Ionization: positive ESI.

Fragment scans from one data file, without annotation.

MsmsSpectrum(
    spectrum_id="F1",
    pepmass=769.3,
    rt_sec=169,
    moz=[97.5,136.5,148.6,201.1,213.3,231.1,233.1,235.1,255.1,304.3,395.1,397.1,413.1,445.1,537.2,543.8,607.2,616.4],
    y=[0.06,0.06,0.05,0.05,0.06,0.05,0.10,0.36,0.10,0.09,1.00,0.33,0.36,0.06,0.06,0.06,0.20,0.06]
)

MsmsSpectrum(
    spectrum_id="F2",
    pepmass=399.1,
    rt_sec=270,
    moz=[73.4,93.2,109.7,122.8,128.3,184.3,221.1,268.7],
    y=[0.79,0.91,0.88,0.94,0.83,1.00,0.92,0.93]
)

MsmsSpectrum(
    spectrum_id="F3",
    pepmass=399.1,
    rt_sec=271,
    moz=[52.4,59.4,66.1,78.1,116.6,131.9,221.1,222.5],
    y=[0.77,1.00,0.67,0.92,0.71,0.80,0.97,0.80]
)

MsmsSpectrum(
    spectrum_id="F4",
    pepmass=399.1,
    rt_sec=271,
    moz=[74.0,86.2,90.1,120.5,158.3,172.8,216.0,216.0,309.5,399.1],
    y=[0.26,0.25,0.27,0.28,0.29,0.27,0.74,0.83,0.26,1.00]
)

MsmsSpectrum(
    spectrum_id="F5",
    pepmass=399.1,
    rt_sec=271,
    moz=[52.2,56.2,61.2,76.3,80.1,92.3,99.5,115.4,129.5,221.1,276.7],
    y=[0.77,0.74,0.75,0.76,0.75,1.00,0.75,0.77,0.76,0.95,0.81]
)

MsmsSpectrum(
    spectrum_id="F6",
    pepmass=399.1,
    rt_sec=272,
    moz=[52.1,57.5,70.3,91.4,92.4,92.9,97.6,221.1,246.3,339.2,340.8,359.3,386.0],
    y=[0.72,0.77,0.77,0.81,0.69,0.79,0.75,0.88,1.00,0.80,0.85,0.88,0.90]
)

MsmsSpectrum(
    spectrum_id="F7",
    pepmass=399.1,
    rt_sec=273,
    moz=[54.9,56.1,71.8,86.5,120.6,151.5,160.8,175.0,216.0,216.0,274.9,318.1,399.1],
    y=[0.25,0.23,0.31,0.22,0.24,0.24,0.24,0.23,1.00,0.47,0.23,0.27,0.37]
)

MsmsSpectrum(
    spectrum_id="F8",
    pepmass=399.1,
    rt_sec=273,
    moz=[57.1,79.8,92.0,219.7,253.3,280.8,300.6,342.9],
    y=[0.69,0.73,0.74,0.81,0.81,1.00,0.83,0.84]
)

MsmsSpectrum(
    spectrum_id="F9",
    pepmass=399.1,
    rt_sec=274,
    moz=[60.4,64.4,78.3,221.1,307.7,325.0,359.4,385.6],
    y=[0.63,0.64,0.58,1.00,0.63,0.63,0.69,0.71]
)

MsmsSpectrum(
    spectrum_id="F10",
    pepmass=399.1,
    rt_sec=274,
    moz=[59.9,76.1,98.1,140.7,176.8,206.7,216.0,304.3,320.6,363.6],
    y=[0.19,0.16,0.18,0.21,0.18,0.16,1.00,0.28,0.18,0.17]
)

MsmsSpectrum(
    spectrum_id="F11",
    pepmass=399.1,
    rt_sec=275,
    moz=[51.2,51.5,71.6,75.1,92.2,102.8,190.9,201.0,221.1,328.0],
    y=[0.75,0.91,0.90,0.78,0.78,0.89,0.97,1.00,0.88,0.87]
)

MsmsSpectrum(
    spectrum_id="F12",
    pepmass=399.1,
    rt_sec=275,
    moz=[79.7,93.5,123.4,135.5,209.4,216.0,216.0,304.8],
    y=[0.22,0.19,0.20,0.24,0.29,1.00,0.59,0.20]
)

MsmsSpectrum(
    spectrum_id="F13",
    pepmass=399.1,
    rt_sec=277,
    moz=[51.2,52.2,62.9,63.2,64.0,77.1,85.7,92.8,116.1,125.2,184.9,216.0,390.2],
    y=[0.14,0.13,0.12,0.14,0.14,0.14,0.13,0.15,0.15,0.13,0.17,1.00,0.15]
)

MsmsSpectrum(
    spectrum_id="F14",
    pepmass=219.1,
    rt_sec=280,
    moz=[50.5,64.3,105.0,121.1,131.0,133.1,135.1,147.1,148.1,159.0,159.0,163.1,176.0,187.0,190.1,191.1,204.0,219.1],
    y=[0.02,0.02,0.02,0.02,0.10,0.02,0.09,0.02,0.02,0.02,0.03,0.11,0.11,0.19,0.03,0.15,0.03,1.00]
)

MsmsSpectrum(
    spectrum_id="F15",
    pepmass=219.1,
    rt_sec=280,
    moz=[79.1,91.1,105.1,115.1,121.1,131.0,132.1,135.1,145.1,147.0,148.1,161.1,163.1,176.0,187.0,189.1,191.1,219.1],
    y=[0.04,0.05,0.13,0.10,0.04,0.49,0.04,0.24,0.05,0.15,0.18,0.04,0.11,0.34,1.00,0.05,0.04,0.14]
)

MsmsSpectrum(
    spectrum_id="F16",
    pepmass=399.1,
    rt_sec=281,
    moz=[57.5,62.2,62.4,122.4,168.8,175.4,201.2,221.1,222.3,303.3],
    y=[0.59,0.63,0.76,0.65,0.67,0.81,0.77,1.00,0.78,0.71]
)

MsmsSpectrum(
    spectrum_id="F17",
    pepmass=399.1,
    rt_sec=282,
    moz=[150.8,219.1,221.1],
    y=[0.56,0.78,1.00]
)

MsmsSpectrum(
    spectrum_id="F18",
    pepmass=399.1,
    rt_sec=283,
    moz=[57.0,59.6,74.8,80.2,221.1,299.6,355.9,364.2],
    y=[0.75,0.64,0.80,0.81,0.89,0.83,1.00,0.85]
)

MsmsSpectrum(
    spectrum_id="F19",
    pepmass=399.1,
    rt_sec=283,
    moz=[50.3,59.5,82.0,82.0,101.4,104.2,221.1,282.8,331.1],
    y=[0.77,0.73,0.80,0.81,0.76,0.77,1.00,0.91,0.92]
)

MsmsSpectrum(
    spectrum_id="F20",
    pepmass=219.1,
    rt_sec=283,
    moz=[118.8,131.0,134.0,141.0,158.0,163.1,176.0,187.0,191.1,216.0,219.1],
    y=[0.01,0.01,0.01,0.02,0.01,0.02,0.01,0.02,0.06,0.05,1.00]
)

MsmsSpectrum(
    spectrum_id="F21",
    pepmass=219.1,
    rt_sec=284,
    moz=[61.0,95.0,131.0,135.1,143.6,163.1,187.0,189.1,191.1,219.1],
    y=[0.04,0.05,0.06,0.04,0.04,0.08,0.19,0.04,0.17,1.00]
)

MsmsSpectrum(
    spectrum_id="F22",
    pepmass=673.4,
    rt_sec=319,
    moz=[59.4,64.1,103.2,103.3,221.1,266.5,318.9,392.6,412.2,417.9,592.6,636.7],
    y=[0.71,0.69,0.70,0.71,1.00,0.70,0.74,0.72,0.79,0.88,0.79,0.78]
)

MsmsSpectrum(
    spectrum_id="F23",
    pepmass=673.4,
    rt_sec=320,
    moz=[57.4,59.1,75.2,85.2,188.2,196.9,215.9,225.7,354.5,428.9,442.3,542.5],
    y=[0.91,0.81,0.75,0.81,1.00,0.85,0.96,0.81,0.87,0.80,0.91,0.83]
)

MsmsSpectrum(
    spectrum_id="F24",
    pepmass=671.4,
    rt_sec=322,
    moz=[94.7,101.7,135.8,161.9,170.7,185.0,202.9,221.1,318.7,511.3],
    y=[0.47,0.51,0.49,0.51,0.53,0.66,0.60,0.65,0.47,1.00]
)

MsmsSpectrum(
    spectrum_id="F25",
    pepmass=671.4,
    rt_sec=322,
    moz=[53.2,62.2,65.4,77.3,91.9,115.4,185.0,208.4,235.1,250.1,304.3,511.3],
    y=[0.06,0.06,0.06,0.07,0.06,0.06,0.10,0.07,0.06,0.07,0.12,1.00]
)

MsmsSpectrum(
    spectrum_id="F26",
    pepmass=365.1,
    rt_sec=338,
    moz=[53.4,56.8,60.1,74.3,105.3,116.0,117.5,122.9,150.8,197.4,221.1,304.3,335.1],
    y=[0.64,0.66,0.65,0.75,0.67,0.66,0.69,0.82,0.69,0.79,0.81,0.68,1.00]
)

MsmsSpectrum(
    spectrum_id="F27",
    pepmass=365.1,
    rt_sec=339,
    moz=[307.1,335.1,349.1],
    y=[0.04,1.00,0.04]
)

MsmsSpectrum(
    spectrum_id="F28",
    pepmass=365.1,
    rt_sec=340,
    moz=[62.2,67.1,83.9,90.7,108.3,108.3,110.1,167.3,221.1,335.1],
    y=[0.49,1.00,0.51,0.64,0.57,0.56,0.52,0.62,0.60,0.62]
)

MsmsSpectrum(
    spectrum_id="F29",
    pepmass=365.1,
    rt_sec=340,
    moz=[216.3,335.1,349.1,350.1,365.1],
    y=[0.05,1.00,0.07,0.24,0.34]
)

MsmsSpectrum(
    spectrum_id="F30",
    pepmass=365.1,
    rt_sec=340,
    moz=[335.1],
    y=[1.00]
)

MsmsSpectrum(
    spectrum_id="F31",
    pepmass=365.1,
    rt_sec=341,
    moz=[62.2,70.5,95.0,127.3,138.5,147.2,221.1,250.3,307.1,335.1,335.1],
    y=[0.03,0.03,0.03,0.04,0.03,0.04,0.05,0.04,0.04,1.00,0.06]
)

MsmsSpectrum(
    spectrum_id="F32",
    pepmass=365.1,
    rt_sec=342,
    moz=[53.4,55.9,67.1,103.5,147.7,168.5,221.1,236.9,240.7,285.0],
    y=[0.60,0.55,0.88,0.71,0.72,0.67,1.00,0.66,0.63,0.80]
)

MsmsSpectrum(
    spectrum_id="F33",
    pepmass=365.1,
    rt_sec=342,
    moz=[216.4,335.1,349.1,350.1,365.1],
    y=[0.13,1.00,0.03,0.28,0.35]
)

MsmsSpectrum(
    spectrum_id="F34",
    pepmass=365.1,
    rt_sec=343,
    moz=[73.0,81.8,94.9,111.1,117.3,137.4,221.1,335.1],
    y=[0.04,0.04,0.04,0.05,0.04,0.04,0.09,1.00]
)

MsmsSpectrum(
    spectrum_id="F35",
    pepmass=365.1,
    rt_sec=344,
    moz=[216.3,229.5,335.1,350.1,365.1],
    y=[0.11,0.03,1.00,0.21,0.30]
)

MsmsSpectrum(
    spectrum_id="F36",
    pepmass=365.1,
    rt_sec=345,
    moz=[304.2,335.1,349.1,350.1,365.1],
    y=[0.03,1.00,0.05,0.24,0.36]
)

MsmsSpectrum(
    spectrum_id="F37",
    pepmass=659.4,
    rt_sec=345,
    moz=[53.3,58.0,61.2,75.8,83.2,92.8,142.4,185.0,304.2,339.3,497.4],
    y=[0.10,0.09,0.08,0.09,0.07,0.10,0.09,1.00,0.10,0.10,0.11]
)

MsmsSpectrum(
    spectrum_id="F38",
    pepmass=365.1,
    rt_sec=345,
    moz=[51.0,51.2,55.2,64.2,68.3,79.9,89.1,221.1,231.5,313.1,335.1],
    y=[0.05,0.05,0.05,0.05,0.06,0.05,0.05,0.07,0.06,0.05,1.00]
)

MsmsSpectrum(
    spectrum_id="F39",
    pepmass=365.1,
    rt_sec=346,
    moz=[58.8,66.0,84.3,137.9,216.3,216.4,335.1,335.1,350.1,365.1],
    y=[0.04,0.04,0.04,0.04,0.11,0.09,1.00,0.06,0.30,0.40]
)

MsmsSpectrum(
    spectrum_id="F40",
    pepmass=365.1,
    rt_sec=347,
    moz=[51.8,53.4,61.3,62.7,70.6,97.0,113.0,113.0,221.1,258.2],
    y=[0.49,0.48,0.57,0.70,0.54,0.59,0.55,0.74,1.00,0.58]
)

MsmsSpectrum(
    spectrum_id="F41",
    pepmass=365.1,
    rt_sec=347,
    moz=[64.0,66.0,69.5,104.6,123.0,216.4,242.8,335.1,350.1,365.1],
    y=[0.04,0.04,0.04,0.04,0.04,0.22,0.05,1.00,0.18,0.27]
)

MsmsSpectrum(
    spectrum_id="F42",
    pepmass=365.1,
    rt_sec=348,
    moz=[54.4,65.8,69.3,78.9,82.8,87.9,139.8,145.1,221.1,257.7,278.6],
    y=[0.66,0.63,0.79,0.67,0.66,0.62,0.69,0.73,1.00,0.63,0.74]
)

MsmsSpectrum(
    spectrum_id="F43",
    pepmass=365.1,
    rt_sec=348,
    moz=[63.3,75.7,77.4,93.4,97.8,108.1,120.5,122.9,221.1,335.1],
    y=[0.09,0.10,0.09,0.09,0.10,0.10,0.10,0.11,0.16,1.00]
)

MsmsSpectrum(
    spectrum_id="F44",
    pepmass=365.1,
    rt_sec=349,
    moz=[54.4,66.2,76.8,133.9,184.0,216.4,335.1,350.1,365.1],
    y=[0.08,0.09,0.09,0.10,0.09,0.48,0.62,0.46,1.00]
)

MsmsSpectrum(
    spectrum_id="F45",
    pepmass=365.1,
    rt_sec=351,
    moz=[108.6,140.1,149.4,202.4,220.8,221.1],
    y=[0.59,0.76,0.62,0.81,0.64,1.00]
)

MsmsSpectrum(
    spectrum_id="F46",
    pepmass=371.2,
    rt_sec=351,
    moz=[66.6,69.5,71.2,75.8,78.9,95.7,101.1,371.2],
    y=[0.69,0.78,0.83,0.77,0.72,0.79,0.76,1.00]
)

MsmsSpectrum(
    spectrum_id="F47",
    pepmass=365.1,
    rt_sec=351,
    moz=[54.8,60.6,65.5,65.9,73.0,113.8,116.2,219.2,221.1,335.1],
    y=[0.07,0.08,0.08,0.07,0.09,0.07,0.08,0.09,0.13,1.00]
)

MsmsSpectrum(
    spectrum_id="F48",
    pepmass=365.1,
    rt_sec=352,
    moz=[53.7,61.0,61.6,65.9,119.6,140.3,143.0,206.6,221.1,239.2,245.7,282.8,284.0],
    y=[0.47,0.45,0.51,0.60,0.58,0.59,0.67,0.47,1.00,0.57,0.53,0.61,0.55]
)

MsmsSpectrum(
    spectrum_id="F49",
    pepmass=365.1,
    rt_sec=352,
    moz=[108.5,127.9,143.0,177.3,215.3,221.1,335.1,365.2],
    y=[0.15,0.16,0.88,0.12,0.13,0.21,1.00,0.16]
)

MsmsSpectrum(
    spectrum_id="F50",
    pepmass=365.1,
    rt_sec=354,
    moz=[117.9,118.9,226.1],
    y=[0.90,0.87,1.00]
)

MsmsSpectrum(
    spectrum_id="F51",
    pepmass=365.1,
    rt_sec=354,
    moz=[55.9,56.3,58.7,97.3,143.0,161.6,165.2,216.3,304.3,335.1,350.1,365.1,365.2],
    y=[0.07,0.07,0.07,0.08,0.44,0.07,0.07,0.27,0.08,0.89,0.16,0.39,1.00]
)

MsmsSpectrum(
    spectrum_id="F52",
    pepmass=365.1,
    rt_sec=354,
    moz=[62.8,81.5,117.2,125.2,128.8,137.3,143.0,143.1,147.4,154.5,173.3,173.5,182.5,221.1,222.3,335.1,365.2],
    y=[0.15,0.16,0.16,0.17,0.19,0.16,1.00,0.15,0.16,0.16,0.16,0.14,0.20,0.19,0.16,0.92,0.26]
)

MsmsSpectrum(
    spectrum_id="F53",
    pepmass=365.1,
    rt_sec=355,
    moz=[54.4,64.8,80.7,143.0,216.3,250.1,335.1,350.1,365.1,365.2],
    y=[0.09,0.09,0.10,0.15,0.43,0.10,1.00,0.12,0.36,0.68]
)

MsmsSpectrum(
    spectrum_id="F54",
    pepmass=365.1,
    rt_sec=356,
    moz=[50.9,81.1,84.0,93.5,106.4,109.7,270.6,345.2],
    y=[0.76,0.87,0.85,0.89,0.78,0.77,0.91,1.00]
)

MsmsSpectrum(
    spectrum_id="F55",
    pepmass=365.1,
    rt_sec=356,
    moz=[74.7,193.5,202.6,216.3,335.1,350.1,365.1,365.2],
    y=[0.08,0.08,0.10,0.18,0.73,0.43,1.00,0.36]
)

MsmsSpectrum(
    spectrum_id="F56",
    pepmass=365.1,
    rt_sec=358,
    moz=[60.1,73.6,88.0,96.4,178.1,184.0],
    y=[0.97,0.90,0.87,1.00,0.95,1.00]
)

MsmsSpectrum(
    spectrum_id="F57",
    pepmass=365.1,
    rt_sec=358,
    moz=[53.7,71.0,74.2,77.8,96.0,216.3,304.2,335.1,350.1,365.1],
    y=[0.10,0.13,0.12,0.11,0.13,0.57,0.15,0.66,0.19,1.00]
)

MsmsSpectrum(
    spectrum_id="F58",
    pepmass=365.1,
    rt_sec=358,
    moz=[52.8,61.6,76.4,102.4,115.6,165.3,221.1,332.2,335.1],
    y=[0.13,0.14,0.13,0.12,0.17,0.13,0.17,0.14,1.00]
)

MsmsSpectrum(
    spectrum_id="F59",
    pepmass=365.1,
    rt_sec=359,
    moz=[77.2,106.1,113.8,120.0,128.1,136.7,166.7,216.4,324.9,335.1,350.1,353.6,365.1,365.2],
    y=[0.14,0.13,0.15,0.13,0.11,0.13,0.12,0.69,0.14,0.54,0.47,0.14,1.00,0.17]
)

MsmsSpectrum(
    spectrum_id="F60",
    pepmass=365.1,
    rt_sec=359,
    moz=[57.3,59.3,59.3,68.2,84.9,155.1,162.1,231.8,335.1],
    y=[0.14,0.15,0.15,0.13,0.15,0.15,0.17,0.15,1.00]
)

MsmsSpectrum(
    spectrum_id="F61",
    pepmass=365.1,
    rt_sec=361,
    moz=[58.3,58.8,60.5,89.5,94.7,97.7,138.8,206.0,221.1,238.8,335.1],
    y=[0.52,0.47,0.52,0.54,0.48,0.53,0.55,0.60,0.55,0.55,1.00]
)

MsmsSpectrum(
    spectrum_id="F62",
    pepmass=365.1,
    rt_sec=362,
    moz=[51.7,60.3,102.8,131.6,214.2,216.3,216.4,335.1,350.1],
    y=[0.17,0.17,0.17,0.21,0.17,0.31,0.67,1.00,0.22]
)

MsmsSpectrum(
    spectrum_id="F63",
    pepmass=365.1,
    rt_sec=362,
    moz=[159.4,203.4,262.0],
    y=[0.87,1.00,0.92]
)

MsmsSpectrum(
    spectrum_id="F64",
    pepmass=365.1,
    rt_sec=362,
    moz=[93.0,125.1,145.0,164.3,221.1,277.0,295.6,335.1],
    y=[0.22,0.19,0.22,0.24,0.27,0.22,0.20,1.00]
)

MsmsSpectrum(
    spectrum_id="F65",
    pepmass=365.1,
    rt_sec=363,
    moz=[54.1,56.2,68.3,73.0,134.7,214.0,216.4,278.0,304.3,316.3,335.1,350.1],
    y=[0.13,0.14,0.17,0.13,0.15,0.17,0.82,0.15,0.16,0.18,1.00,0.19]
)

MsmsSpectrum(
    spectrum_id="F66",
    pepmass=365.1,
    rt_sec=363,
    moz=[111.2,171.6],
    y=[1.00,0.86]
)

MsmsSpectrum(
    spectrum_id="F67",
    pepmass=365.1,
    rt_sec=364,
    moz=[53.6,79.7,89.3,109.3,116.0,123.3,131.3,177.2,190.2,216.4,227.2,253.4,335.1,365.1],
    y=[0.16,0.22,0.17,0.18,0.18,0.18,0.18,0.16,0.18,1.00,0.19,0.18,0.79,0.79]
)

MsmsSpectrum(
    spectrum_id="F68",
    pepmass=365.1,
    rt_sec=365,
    moz=[63.8,71.4,145.3,160.7,216.4,335.1,365.1],
    y=[0.15,0.17,0.17,0.16,1.00,0.66,0.25]
)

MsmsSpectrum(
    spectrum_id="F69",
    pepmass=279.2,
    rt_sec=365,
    moz=[57.1,149.0],
    y=[0.09,1.00]
)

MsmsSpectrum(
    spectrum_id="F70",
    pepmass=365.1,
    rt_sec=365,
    moz=[61.4,67.9,86.2,99.2,134.5,199.7,212.2,221.1,269.7,335.1],
    y=[0.57,0.60,0.62,0.68,0.78,0.68,0.68,0.90,0.87,1.00]
)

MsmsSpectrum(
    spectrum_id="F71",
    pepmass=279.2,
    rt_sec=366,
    moz=[57.1,149.0],
    y=[0.08,1.00]
)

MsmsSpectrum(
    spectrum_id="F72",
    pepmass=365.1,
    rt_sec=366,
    moz=[60.1,61.6,64.2,65.2,68.5,91.3,102.3,106.8,136.6,146.8,335.1,350.1],
    y=[0.19,0.18,0.19,0.19,0.19,0.18,0.21,0.20,0.18,0.20,1.00,0.26]
)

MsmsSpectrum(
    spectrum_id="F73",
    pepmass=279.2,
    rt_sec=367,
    moz=[57.1,149.0,221.1],
    y=[0.05,1.00,0.04]
)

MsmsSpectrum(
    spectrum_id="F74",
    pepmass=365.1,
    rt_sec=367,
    moz=[71.5,73.8,85.2,97.9,126.4,221.1,241.7,284.9],
    y=[0.68,0.65,0.57,0.58,0.75,1.00,0.73,0.69]
)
